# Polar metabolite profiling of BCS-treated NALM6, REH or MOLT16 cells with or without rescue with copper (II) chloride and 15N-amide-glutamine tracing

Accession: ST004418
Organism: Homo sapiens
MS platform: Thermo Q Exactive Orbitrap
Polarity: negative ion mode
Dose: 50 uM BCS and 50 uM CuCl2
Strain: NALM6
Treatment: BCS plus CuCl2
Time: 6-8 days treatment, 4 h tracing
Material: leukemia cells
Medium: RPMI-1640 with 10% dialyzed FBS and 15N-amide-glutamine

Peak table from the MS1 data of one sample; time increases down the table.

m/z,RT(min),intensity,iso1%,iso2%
505.032,10.32,2.7e5,-,-
398.058,10.32,2.6e5,-,-
263.018,10.32,2.4e5,-,-
113.007,10.32,2.1e5,-,-
600.023,10.32,1.9e5,-,-
232.946,10.32,1.8e5,-,-
521.994,10.32,1.8e5,-,-
301.018,10.32,1.7e5,-,-
605.003,10.32,1.7e5,-,-
399.089,10.32,1.7e5,-,-
247.047,10.32,1.6e5,-,-
380.050,10.32,1.5e5,-,-
635.041,10.34,5.8e5,-,-
539.002,10.34,3.4e5,17,-
131.000,10.35,2.0e6,-,-
441.050,10.35,1.9e6,19,8
423.040,10.35,1.8e6,-,-
443.014,10.35,1.6e6,-,-
100.012,10.35,6.9e5,-,-
86.033,10.35,5.2e5,-,-
618.034,10.35,2.7e5,61,-
637.048,10.35,2.5e5,-,-
653.052,10.35,2.3e5,-,-
583.061,10.35,2.2e5,-,-
582.064,10.35,1.8e5,-,-
262.057,10.35,1.8e5,-,-
405.017,10.35,1.5e5,-,-
425.004,10.37,1.7e6,-,-
599.020,10.37,7.1e5,-,-
361.039,10.37,6.6e5,29,-
461.025,10.37,4.1e5,-,-
619.082,10.37,3.1e5,-,-
191.012,10.37,1.6e6,-,-
341.073,10.37,1.1e6,-,-
405.029,10.37,7.9e5,-,-
520.992,10.37,6.8e5,-,-
377.034,10.37,2.8e5,-,-
208.951,10.37,2.7e5,-,-
171.140,10.37,2.6e5,-,-
530.101,10.37,2.4e5,-,-
487.021,10.37,2.3e5,-,-
457.025,10.37,2.1e5,-,-
343.016,10.37,2.0e5,-,-
424.055,10.37,1.9e5,-,-
406.044,10.37,1.7e5,-,-
257.982,10.39,1.3e6,12,9
366.068,10.39,6.6e5,22,-
294.083,10.39,5.7e5,-,-
381.048,10.39,4.1e5,-,-
363.069,10.39,3.3e5,-,-
382.065,10.39,3.0e5,-,-
338.074,10.39,2.4e5,-,-
369.057,10.39,2.3e5,-,-
276.073,10.39,1.9e5,-,-
112.014,10.39,1.3e6,-,-
152.982,10.39,1.1e6,-,-
146.984,10.39,8.1e5,-,-
190.950,10.39,7.7e5,-,-
128.982,10.39,6.4e5,-,-
86.987,10.39,3.5e5,-,-
419.039,10.39,2.6e5,-,-
366.057,10.39,1.8e5,-,-
421.039,10.39,1.7e5,-,-
259.046,10.39,1.5e5,-,-
523.042,10.39,1.5e5,-,-
147.038,10.42,9.2e5,-,-
129.026,10.42,8.2e5,-,-
601.071,10.42,5.2e5,25,-
147.040,10.42,3.9e5,-,-
174.014,10.42,2.9e5,-,-
291.975,10.42,1.9e5,-,-
349.034,10.42,1.8e5,-,-
227.203,10.42,1.5e5,-,-
397.043,10.42,1.5e5,-,-
504.010,10.44,2.3e5,50,-
633.026,10.44,1.9e5,46,-
558.096,10.44,1.8e5,-,-
421.025,10.47,8.3e5,-,-
165.030,10.47,5.0e5,-,-
119.000,10.47,4.8e5,-,-
439.035,10.47,4.4e5,10,-
183.972,10.47,4.1e5,-,-
615.015,10.47,3.1e5,18,-
202.037,10.47,2.3e5,-,-
141.021,10.47,1.9e5,-,-
442.001,10.47,1.8e5,-,-
100.986,10.47,1.7e5,-,-
359.011,10.47,1.5e5,-,-
399.042,10.49,2.9e6,13,-
426.955,10.49,2.8e6,-,-
417.053,10.49,2.5e6,14,-
166.016,10.49,4.4e5,-,-
189.022,10.49,4.1e5,-,-
190.952,10.49,2.8e5,-,-
368.009,10.49,2.2e5,-,-
428.950,10.49,2.1e5,-,-
251.041,10.49,2.0e5,-,-
455.085,10.49,1.7e5,-,-
205.000,10.49,1.6e5,-,-
162.042,10.49,1.6e5,-,-
325.078,10.49,1.5e5,-,-
440.998,10.51,8.2e5,-,-
518.976,10.51,2.5e5,30,-
184.026,10.52,1.3e6,-,-
227.962,10.52,5.2e5,-,-
140.037,10.52,4.0e5,-,-
422.989,10.52,3.8e5,13,-
112.990,10.52,3.1e5,-,-
438.022,10.52,2.9e5,-,-
452.994,10.52,2.6e5,-,-
172.027,10.52,1.9e5,-,-
93.035,10.52,1.8e5,-,-
232.015,10.52,1.7e5,-,-
81.046,10.52,1.6e5,-,-
438.983,10.54,2.4e5,41,-
424.027,10.54,1.8e6,-,-
228.997,10.54,1.3e6,-,-
72.993,10.54,5.0e5,-,-
459.000,10.54,4.7e5,-,-
427.958,10.54,4.7e5,-,-
233.012,10.54,4.1e5,-,-
115.078,10.54,1.8e5,-,-
602.988,10.54,1.8e5,-,-
474.976,10.54,1.5e5,-,-
142.016,10.54,1.5e5,-,-
266.999,10.56,1.5e5,-,-
456.993,10.57,2.4e5,-,-
229.012,10.57,2.1e5,-,-
146.984,10.57,1.8e5,-,-
598.104,10.57,1.7e5,-,-
162.971,10.57,1.6e5,-,-
206.937,10.57,1.6e5,-,-
77.013,10.57,1.5e5,-,-
422.027,10.58,3.0e6,-,-
244.971,10.58,1.5e5,-,-
437.019,10.59,2.1e6,-,-
453.994,10.59,6.0e5,25,-
310.989,10.59,2.6e5,-,-
261.110,10.61,3.9e5,18,-
112.990,10.61,3.4e5,-,-
114.021,10.61,2.0e5,-,-
200.975,10.61,2.0e5,-,-
185.988,10.61,1.9e5,-,-
407.083,10.61,1.8e5,-,-
232.047,10.61,1.5e5,-,-
201.005,10.64,1.1e6,-,-
103.004,10.66,5.1e5,-,-
154.982,10.66,3.6e5,-,-
382.551,10.66,1.5e5,-,-
302.052,10.68,1.9e6,12,-
333.060,10.69,5.5e5,-,-
259.023,10.69,3.8e5,-,-
88.988,10.71,5.9e5,-,-
385.027,10.73,1.5e5,-,-
100.041,10.74,6.9e5,-,-
323.062,10.74,6.5e5,-,-
293.052,10.74,2.3e5,-,-
109.042,10.74,1.6e5,-,-
113.026,10.76,2.1e5,-,-
350.042,10.78,4.2e5,-,-
407.009,10.78,1.9e5,-,-
377.017,10.79,3.0e6,13,2
96.970,10.79,2.9e6,-,-
333.028,10.79,1.5e6,10,-
275.022,10.79,1.0e6,7,-
394.032,10.79,8.8e5,-,-
376.021,10.79,8.3e5,-,-
161.047,10.79,7.2e5,-,-
369.032,10.79,5.5e5,14,-
78.959,10.79,4.4e5,-,-
199.171,10.79,2.1e5,-,-
125.026,10.79,2.1e5,-,-
159.012,10.79,1.7e5,-,-
364.006,10.81,2.4e5,-,-
274.026,10.81,2.1e5,-,-
177.005,10.81,3.1e6,5,-
319.012,10.81,2.8e6,11,3
349.023,10.81,2.5e6,15,4
351.038,10.81,1.8e6,14,-
361.023,10.81,1.3e6,9,-
318.016,10.81,8.6e5,-,-
348.026,10.81,7.2e5,-,-
362.006,10.81,5.7e5,-,-
317.033,10.81,5.3e5,18,-
332.031,10.81,4.5e5,-,-
309.047,10.81,2.6e5,-,-
387.042,10.81,2.3e5,-,-
453.089,10.81,2.2e5,26,-
335.976,10.81,2.1e5,-,-
305.033,10.81,1.9e5,-,-
379.966,10.81,1.8e5,-,-
135.058,10.81,1.5e5,-,-
316.036,10.81,1.5e5,-,-
257.982,10.83,1.2e6,17,9
360.026,10.83,2.7e5,-,-
321.027,10.83,1.8e5,-,-
365.053,10.83,1.7e5,-,-
106.024,10.84,4.4e5,-,-
198.987,10.84,3.5e5,-,-
138.987,10.84,2.3e5,-,-
